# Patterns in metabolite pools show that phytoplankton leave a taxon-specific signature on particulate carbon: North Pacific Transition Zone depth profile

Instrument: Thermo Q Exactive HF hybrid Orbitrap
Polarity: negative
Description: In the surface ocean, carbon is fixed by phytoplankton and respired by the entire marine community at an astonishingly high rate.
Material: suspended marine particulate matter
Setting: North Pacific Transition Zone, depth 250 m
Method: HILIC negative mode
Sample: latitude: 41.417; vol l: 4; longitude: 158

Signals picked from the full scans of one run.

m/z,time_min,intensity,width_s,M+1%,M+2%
121.051,13.58,1.4e5,11,-,-
101.060,13.61,2.3e5,85,-,-
61.009,13.61,1.4e5,7,-,-
87.008,13.63,2.5e5,67,-,-
61.005,13.63,1.9e5,6,-,-
60.957,13.64,2.2e5,14,-,-
227.560,13.67,1.2e5,9,-,-
225.796,13.72,1.7e5,30,-,-
118.903,13.72,1.2e5,16,-,-
168.050,13.72,9.0e4,7,-,-
101.035,13.74,1.6e5,27,-,-
223.798,13.77,2.4e5,61,-,-
82.029,13.77,1.3e5,7,-,-
117.040,13.78,1.4e5,33,-,-
86.024,13.78,1.2e5,9,-,-
172.976,13.86,1.5e5,89,-,-
221.801,13.87,2.0e5,39,-,-
61.009,13.87,1.3e5,7,-,-
129.091,13.89,1.7e5,107,-,-
143.071,13.90,1.1e5,15,-,-
64.000,13.92,1.4e5,4,-,-
227.560,13.95,1.9e5,14,-,-
92.024,13.95,1.6e5,6,-,-
167.057,13.96,1.2e5,16,-,-
133.013,13.98,3.3e5,5,-,-
61.027,14.01,3.1e5,21,-,-
61.010,14.01,2.1e5,16,-,-
61.005,14.01,1.6e5,12,-,-
103.003,14.01,1.4e5,9,-,-
133.013,14.02,4.1e5,6,-,-
148.051,14.06,3.3e5,22,-,-
122.035,14.06,3.2e5,9,-,-
120.056,14.06,2.8e5,16,-,-
118.040,14.06,2.2e5,41,-,-
81.045,14.06,1.9e5,11,-,-
157.051,14.06,1.9e5,17,-,-
95.024,14.06,1.8e5,16,-,-
171.067,14.06,1.5e5,13,-,-
86.024,14.06,1.4e5,10,-,-
226.054,14.06,1.3e5,26,-,-
60.974,14.07,1.4e5,5,-,-
191.975,14.09,1.8e5,49,-,-
350.868,14.09,1.3e5,6,-,-
214.833,14.10,3.5e5,74,-,-
268.072,14.10,1.2e5,6,-,-
216.831,14.12,1.6e5,31,-,-
118.903,14.12,1.1e5,9,-,-
61.027,14.13,2.9e5,7,-,-
117.040,14.13,1.1e5,10,-,-
99.969,14.16,1.0e5,6,-,-
145.051,14.18,3.8e5,11,-,-
134.035,14.18,2.8e5,13,-,-
115.039,14.18,2.8e5,88,-,-
136.051,14.18,2.3e5,8,-,-
163.062,14.18,2.2e5,11,-,-
130.040,14.18,2.1e5,17,-,-
105.045,14.18,2.1e5,13,-,-
159.067,14.18,2.1e5,5,-,-
124.051,14.18,1.9e5,18,-,-
83.024,14.19,4.6e5,5,-,-
61.018,14.19,3.1e5,6,-,-
68.013,14.19,2.0e5,4,-,-
72.992,14.19,1.2e5,5,-,-
116.906,14.19,1.0e5,11,-,-
214.071,14.21,3.8e5,197,-,-
82.029,14.21,1.7e5,6,-,-
140.965,14.21,1.6e5,72,-,-
101.035,14.21,1.6e5,27,-,-
213.073,14.21,9.1e4,5,-,-
101.023,14.22,2.5e5,115,-,-
61.005,14.22,1.7e5,13,-,-
167.057,14.22,9.6e4,12,-,-
88.003,14.24,1.4e5,16,-,-
61.036,14.25,3.2e5,8,-,-
61.010,14.27,1.4e5,13,-,-
190.975,14.28,4.5e5,71,-,-
134.981,14.28,2.6e5,110,-,-
100.985,14.28,2.0e5,67,-,-
60.974,14.28,1.8e5,8,-,-
225.796,14.28,1.4e5,34,-,-
171.139,14.30,1.6e5,36,-,-
158.008,14.31,9.1e4,11,-,-
61.009,14.33,1.6e5,17,-,-
117.018,14.36,1.3e5,6,-,-
61.027,14.38,3.0e5,13,-,-
143.107,14.39,2.9e5,188,-,-
93.034,14.39,2.7e5,104,-,-
148.961,14.41,2.1e5,56,-,-
212.835,14.42,3.2e5,72,-,-
60.948,14.44,3.5e5,32,-,-
61.036,14.44,3.1e5,19,-,-
134.035,14.45,1.7e5,12,-,-
157.051,14.45,1.7e5,7,-,-
105.045,14.45,1.4e5,9,-,-
130.040,14.45,1.4e5,13,-,-
60.977,14.45,1.4e5,11,-,-
88.003,14.45,9.4e4,6,-,-
91.029,14.47,4.3e5,10,-,-
95.024,14.47,1.3e5,17,-,-
256.947,14.48,1.3e5,25,-,-
133.051,14.48,1.1e5,10,-,-
105.935,14.50,1.6e5,23,-,-
143.071,14.50,1.3e5,14,-,-
198.956,14.50,8.6e4,6,-,-
61.027,14.51,3.5e5,11,-,-
172.976,14.51,1.8e5,26,-,-
136.051,14.53,1.9e5,12,-,-
122.035,14.53,1.5e5,14,-,-
81.045,14.53,1.4e5,11,-,-
157.015,14.53,1.3e5,54,-,-
171.067,14.53,1.3e5,11,-,-
158.008,14.53,1.0e5,6,-,-
102.988,14.54,2.9e5,41,-,-
192.972,14.54,1.8e5,48,-,-
117.040,14.54,1.3e5,22,-,-
101.035,14.56,1.3e5,9,-,-
350.868,14.56,1.2e5,7,-,-
135.944,14.57,2.3e5,49,-,-
86.024,14.57,1.7e5,26,-,-
150.067,14.57,1.4e5,9,-,-
147.067,14.57,1.3e5,8,-,-
124.051,14.57,1.2e5,20,-,-
87.044,14.59,2.9e5,92,-,-
129.055,14.59,1.6e5,29,-,-
136.862,14.59,1.5e5,9,-,-
367.037,14.62,2.6e5,8,-,-
60.975,14.62,2.0e5,9,-,-
127.896,14.64,3.1e5,216,-,-
149.008,14.64,2.4e5,8,-,-
118.941,14.65,4.1e5,5,-,-
152.917,14.67,3.9e5,5,-,-
91.021,14.68,4.5e5,9,-,-
622.849,14.70,3.8e5,7,-,-
61.027,14.71,4.6e5,42,-,-
507.853,14.73,4.3e5,15,-,-
217.898,14.73,4.1e5,44,-,-
752.873,14.73,3.5e5,13,-,-
317.861,14.73,3.5e5,5,-,-
642.821,14.73,3.0e5,6,-,-
195.630,14.74,3.5e5,13,-,-
625.794,14.74,3.3e5,16,-,-
637.878,14.74,3.2e5,7,-,-
318.858,14.74,2.8e5,28,-,-
194.229,14.76,3.3e5,9,-,-
198.919,14.77,4.5e5,26,-,-
96.924,14.77,4.4e5,9,-,-
283.265,14.77,1.9e5,12,-,-
60.957,14.80,3.9e5,60,-,-
642.821,14.87,2.4e5,6,-,-
83.024,14.93,4.6e5,11,-,-
96.982,14.93,3.3e5,6,-,-
178.912,14.93,3.2e5,16,-,-
61.009,14.93,2.7e5,19,-,-
428.810,14.93,1.9e5,16,-,-
96.995,14.96,3.2e5,11,-,-
93.033,14.97,2.3e5,6,-,-
197.922,15.00,2.0e5,9,-,-
314.877,15.02,3.4e5,18,-,-
97.048,15.05,2.4e5,19,-,-
255.233,15.07,3.1e5,14,-,-
127.896,15.16,3.2e5,33,-,-
97.030,15.16,2.4e5,10,-,-
252.874,15.17,2.3e5,18,-,-
78.918,15.21,1.6e5,5,-,-
97.965,15.24,2.6e5,12,-,-
157.015,15.24,1.2e5,25,-,-
249.977,15.27,2.3e5,62,-,-
60.974,15.27,1.9e5,17,-,-
232.875,15.28,4.0e5,45,-,-
532.770,15.28,1.3e5,7,-,-
74.024,15.33,1.5e5,38,-,-
154.906,15.34,2.8e5,35,-,-
346.873,15.38,4.6e5,52,-,-
164.934,15.38,3.1e5,25,-,-
61.027,15.39,3.0e5,6,-,-
214.833,15.42,3.7e5,79,-,-
223.798,15.42,1.5e5,48,-,-
60.975,15.44,1.8e5,8,-,-
114.019,15.44,1.1e5,15,-,-
216.831,15.45,2.0e5,13,-,-
88.003,15.45,1.4e5,8,-,-
61.009,15.48,2.1e5,19,-,-
61.003,15.50,3.6e5,14,-,-
60.974,15.50,2.0e5,27,-,-
60.979,15.51,2.3e5,8,-,-
134.864,15.51,1.2e5,38,-,-
151.039,15.51,8.4e4,7,-,-
348.870,15.53,3.4e5,54,-,-
61.018,15.54,4.1e5,23,-,-
82.040,15.54,2.0e5,14,-,-
226.054,15.54,1.1e5,10,-,-
139.006,15.57,2.5e5,57,-,-
159.067,15.59,1.2e5,8,-,-
132.867,15.61,2.1e5,41,-,-
60.979,15.61,1.9e5,10,-,-
434.802,15.64,2.1e5,41,-,-
171.139,15.64,1.1e5,22,-,-
145.051,15.65,4.3e5,13,-,-
134.035,15.65,2.1e5,22,-,-
221.801,15.65,1.5e5,24,-,-
186.078,15.65,1.3e5,12,-,-
61.027,15.67,3.8e5,21,-,-
92.024,15.67,3.5e5,12,-,-
148.051,15.67,3.5e5,11,-,-
92.959,15.67,2.0e5,76,-,-
123.055,15.67,2.0e5,29,-,-
162.067,15.67,9.3e4,15,-,-
143.071,15.70,9.5e4,14,-,-
114.019,15.70,9.0e4,17,-,-
85.028,15.71,1.2e5,31,-,-
120.056,15.74,1.9e5,22,-,-
121.051,15.74,1.7e5,20,-,-
131.036,15.76,2.6e5,28,-,-
330.843,15.76,1.5e5,16,-,-
60.957,15.77,2.5e5,7,-,-
325.850,15.77,2.2e5,18,46,-
435.802,15.77,1.9e5,25,-,-
171.067,15.79,2.3e5,7,-,-
157.051,15.79,2.3e5,18,-,-
283.265,15.79,1.9e5,56,-,-
118.040,15.79,1.8e5,29,-,-
158.008,15.79,1.4e5,13,-,-
61.018,15.81,3.8e5,13,-,-
82.029,15.81,2.6e5,29,-,-
110.035,15.81,1.7e5,16,-,-
98.024,15.81,1.6e5,51,-,-
105.045,15.81,1.6e5,26,-,-
117.018,15.81,1.2e5,7,-,-
94.956,15.81,7.5e4,8,-,-
124.051,15.82,1.6e5,37,-,-
95.024,15.82,1.3e5,11,-,-
68.013,15.84,3.6e5,12,-,-
150.067,15.84,2.2e5,7,-,-
82.040,15.84,1.8e5,16,-,-
107.024,15.84,1.5e5,23,-,-
130.040,15.84,1.4e5,17,-,-
336.834,15.88,2.0e5,52,-,-
97.972,15.88,1.6e5,23,-,-
88.003,15.90,1.4e5,31,-,-
227.553,15.91,2.3e5,36,-,-
60.979,15.93,1.4e5,15,-,-
174.937,15.96,2.3e5,46,-,-
117.018,15.96,1.3e5,9,-,-
221.800,15.96,1.0e5,6,-,-
171.138,15.99,9.2e4,6,-,-
213.073,16.04,1.3e5,6,-,-
116.906,16.07,1.4e5,32,-,-
322.830,16.08,2.1e5,16,-,-
91.039,16.08,8.9e4,12,-,-
314.830,16.10,2.9e5,18,-,-
319.829,16.10,1.7e5,18,-,-
61.027,16.13,3.6e5,30,-,-
317.829,16.13,2.9e5,20,-,-
316.828,16.13,2.6e5,18,-,-
107.933,16.13,1.7e5,10,-,-
196.885,16.13,1.4e5,34,-,-
86.024,16.13,1.4e5,4,-,-
61.009,16.16,1.9e5,15,-,-
161.893,16.16,1.6e5,18,-,-
236.852,16.16,1.0e5,6,-,-
130.040,16.17,1.7e5,11,-,-
147.067,16.17,1.1e5,8,-,-
318.827,16.19,3.0e5,18,-,-
237.871,16.19,2.9e5,15,-,-
234.872,16.19,2.5e5,19,-,-
159.893,16.19,1.8e5,28,-,-
158.892,16.19,1.7e5,10,-,-
156.894,16.19,1.7e5,30,-,-
74.024,16.19,1.1e5,13,-,-
164.934,16.19,1.1e5,6,-,-
238.870,16.21,3.0e5,20,-,-
105.045,16.21,2.2e5,9,-,-
256.877,16.21,1.7e5,23,-,-
122.035,16.21,1.6e5,6,-,-
131.036,16.21,1.6e5,10,-,-
242.851,16.21,1.6e5,17,-,-
107.024,16.21,1.3e5,7,-,-
133.051,16.21,1.2e5,11,-,-
117.018,16.21,1.0e5,9,-,-
217.898,16.21,6.7e4,6,-,-
162.893,16.22,2.7e5,21,-,-
239.872,16.22,1.8e5,26,-,-
88.003,16.22,1.7e5,8,-,-
82.040,16.24,2.2e5,7,-,-
163.062,16.24,1.8e5,9,-,-
242.873,16.24,1.8e5,21,-,-
134.035,16.24,1.8e5,15,-,-
240.871,16.25,3.8e5,17,-,-
160.892,16.25,2.0e5,25,-,-
164.895,16.25,1.6e5,18,-,-
226.054,16.25,1.3e5,27,-,-
118.903,16.25,1.1e5,13,-,-
116.934,16.27,4.3e5,72,-,-
91.039,16.27,9.7e4,10,-,-
97.972,16.28,1.2e5,8,-,-
134.894,16.30,1.9e5,40,-,-
236.870,16.30,1.7e5,27,-,-
61.008,16.30,1.5e5,19,-,-
60.948,16.31,4.2e5,12,-,-
60.974,16.31,2.1e5,29,-,-
61.027,16.36,3.4e5,14,-,-
157.015,16.36,1.4e5,76,-,-
94.956,16.36,8.8e4,5,-,-
238.879,16.37,1.0e5,19,-,-
68.013,16.41,3.3e5,22,-,-
92.024,16.41,3.2e5,14,-,-
171.067,16.41,2.1e5,26,-,-
82.040,16.41,2.0e5,6,-,-
82.029,16.41,1.9e5,30,-,-
124.051,16.41,1.4e5,14,-,-
95.024,16.41,1.4e5,24,-,-
61.027,16.44,2.9e5,10,-,-
122.035,16.44,1.9e5,10,-,-
74.024,16.44,1.5e5,16,-,-
171.139,16.44,1.4e5,50,-,-
150.067,16.44,1.4e5,12,-,-
145.051,16.45,3.7e5,18,-,-
186.078,16.45,1.3e5,5,-,-
65.013,16.47,2.5e5,6,-,-
88.003,16.47,1.3e5,23,-,-
238.879,16.51,1.4e5,8,-,-
101.035,16.53,1.9e5,41,-,-
117.018,16.54,1.2e5,12,-,-
194.906,16.54,1.2e5,8,-,-
112.998,16.56,9.9e4,13,-,-
61.027,16.58,3.5e5,22,-,-
136.051,16.58,3.0e5,26,-,-
134.035,16.58,2.7e5,13,-,-
118.040,16.58,2.0e5,12,-,-
95.024,16.58,1.7e5,7,-,-
60.957,16.61,3.0e5,17,-,-
82.040,16.61,1.8e5,7,-,-
125.035,16.61,8.5e4,9,-,-
60.975,16.62,1.8e5,20,-,-
116.906,16.62,1.3e5,20,-,-
216.830,16.62,1.2e5,7,-,-
91.039,16.62,9.1e4,7,-,-
210.908,16.64,1.2e5,11,-,-
61.027,16.65,3.3e5,20,-,-
60.979,16.70,1.7e5,16,-,-
226.054,16.70,1.1e5,9,-,-
60.974,16.72,1.8e5,14,-,-
143.071,16.73,9.1e4,8,-,-
97.972,16.78,1.1e5,18,-,-
158.008,16.78,7.8e4,8,-,-
227.553,16.80,2.1e5,20,-,-
184.007,16.80,1.1e5,14,-,-
213.074,16.81,9.5e4,9,-,-
132.983,16.83,4.5e5,57,-,-
60.957,16.87,3.6e5,37,-,-
91.039,16.87,1.0e5,20,-,-
138.937,16.89,1.3e5,9,-,-
92.024,16.92,3.4e5,14,-,-
117.928,16.95,2.2e5,46,-,-
61.998,16.95,1.9e5,13,-,-
68.013,16.98,3.4e5,12,-,-
86.024,16.98,2.2e5,6,-,-
110.035,16.98,1.9e5,8,-,-
252.922,16.98,1.9e5,60,-,-
107.024,17.00,2.4e5,10,-,-
227.556,17.00,2.3e5,18,-,-
134.894,17.00,1.1e5,10,-,-
121.051,17.03,3.4e5,6,-,-
130.040,17.03,3.1e5,5,-,-
90.009,17.03,2.8e5,6,-,-
133.051,17.03,2.4e5,6,-,-
171.067,17.03,2.4e5,8,-,-
123.055,17.03,2.3e5,17,-,-
159.067,17.03,2.2e5,7,-,-
64.000,17.03,1.4e5,12,-,-
101.035,17.05,1.9e5,23,-,-
302.035,17.05,9.8e4,8,-,-
148.051,17.06,4.3e5,16,-,-
136.051,17.06,3.7e5,19,-,-
120.056,17.06,3.6e5,11,-,-
122.035,17.06,3.5e5,10,-,-
134.035,17.06,3.2e5,12,-,-
157.051,17.06,3.2e5,8,-,-
186.078,17.06,2.8e5,8,-,-
163.062,17.06,2.7e5,21,-,-
82.040,17.06,2.5e5,12,-,-
150.067,17.06,2.4e5,10,-,-
175.062,17.06,2.2e5,7,-,-
81.045,17.06,2.0e5,46,-,-
124.051,17.06,2.0e5,11,-,-
98.024,17.06,1.8e5,15,-,-
147.067,17.06,1.7e5,6,-,-
61.009,17.06,1.7e5,17,-,-
143.915,17.09,1.5e5,30,-,-
114.019,17.09,1.0e5,5,-,-
99.925,17.12,1.8e5,63,-,-
140.965,17.12,9.3e4,5,-,-
60.979,17.14,1.8e5,12,-,-
240.871,17.17,1.2e5,11,-,-
171.138,17.18,1.5e5,10,-,-
138.937,17.20,9.9e4,8,-,-
176.932,17.21,1.6e5,39,-,-
74.024,17.23,1.8e5,25,-,-
122.035,17.23,1.5e5,12,-,-
95.024,17.23,1.3e5,7,-,-
